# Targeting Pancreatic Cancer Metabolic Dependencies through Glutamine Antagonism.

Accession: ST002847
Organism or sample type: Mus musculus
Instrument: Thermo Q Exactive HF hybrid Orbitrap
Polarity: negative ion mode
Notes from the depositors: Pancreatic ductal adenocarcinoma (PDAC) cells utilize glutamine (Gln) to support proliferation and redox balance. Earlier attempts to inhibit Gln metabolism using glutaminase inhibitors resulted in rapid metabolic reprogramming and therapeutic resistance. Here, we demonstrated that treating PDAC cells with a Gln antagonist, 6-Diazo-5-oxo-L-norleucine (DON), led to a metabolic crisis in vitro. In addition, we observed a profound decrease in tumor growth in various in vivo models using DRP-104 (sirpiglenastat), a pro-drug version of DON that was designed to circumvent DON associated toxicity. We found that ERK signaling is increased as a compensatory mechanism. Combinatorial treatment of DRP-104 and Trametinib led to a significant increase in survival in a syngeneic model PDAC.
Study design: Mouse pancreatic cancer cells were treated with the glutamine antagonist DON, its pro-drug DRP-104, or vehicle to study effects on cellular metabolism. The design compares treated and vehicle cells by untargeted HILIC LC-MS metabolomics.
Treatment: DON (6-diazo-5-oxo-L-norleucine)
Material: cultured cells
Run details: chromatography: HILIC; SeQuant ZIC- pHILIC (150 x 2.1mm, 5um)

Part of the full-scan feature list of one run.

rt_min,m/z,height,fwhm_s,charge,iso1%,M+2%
12.14,213.991,7.5e4,12,-,-,-
12.14,133.026,7.3e4,15,-,-,-
12.14,122.046,6.3e4,18,-,-,-
12.14,96.951,4.8e4,22,-,-,-
12.14,78.084,4.8e4,10,-,-,-
12.14,369.066,4.7e4,12,-,-,-
12.14,139.043,4.1e4,10,-,-,-
12.14,91.005,4.1e4,47,-,-,-
12.14,308.098,3.9e4,18,-,-,-
12.14,92.030,3.7e4,12,-,-,-
12.14,173.998,3.7e4,11,-,-,-
12.14,236.029,3.3e4,15,-,-,-
12.14,123.876,2.6e4,59,-,-,-
12.17,94.963,9.7e4,12,-,-,-
12.17,88.024,9.6e4,11,-,-,-
12.17,127.896,7.2e4,54,-,-,-
12.17,157.122,4.0e4,115,-,-,-
12.17,522.168,2.9e4,8,-,-,-
12.17,174.946,2.8e4,18,-,-,-
12.17,76.956,2.7e4,64,-,-,-
12.17,131.671,2.7e4,12,-,-,-
12.19,154.011,1.2e5,14,-,-,-
12.19,78.106,6.3e4,8,-,-,-
12.19,140.071,3.1e4,14,-,-,-
12.19,78.118,2.9e4,18,-,-,-
12.21,122.024,7.6e4,7,-,-,-
12.21,122.000,5.7e4,8,-,-,-
12.21,104.015,3.3e4,13,-,-,-
12.21,159.029,2.9e4,21,-,-,-
12.23,137.069,1.9e5,14,-,-,-
12.23,231.061,1.8e5,12,1,7,-
12.23,137.010,1.3e5,8,-,-,-
12.23,243.027,4.9e4,13,-,-,-
12.23,580.044,4.8e4,17,-,-,-
12.23,78.095,4.1e4,12,-,-,-
12.23,122.047,4.1e4,25,-,-,-
12.25,88.025,3.1e4,6,-,-,-
12.27,122.027,5.8e4,8,-,-,-
12.27,122.004,4.2e4,9,-,-,-
12.27,78.086,4.1e4,5,-,-,-
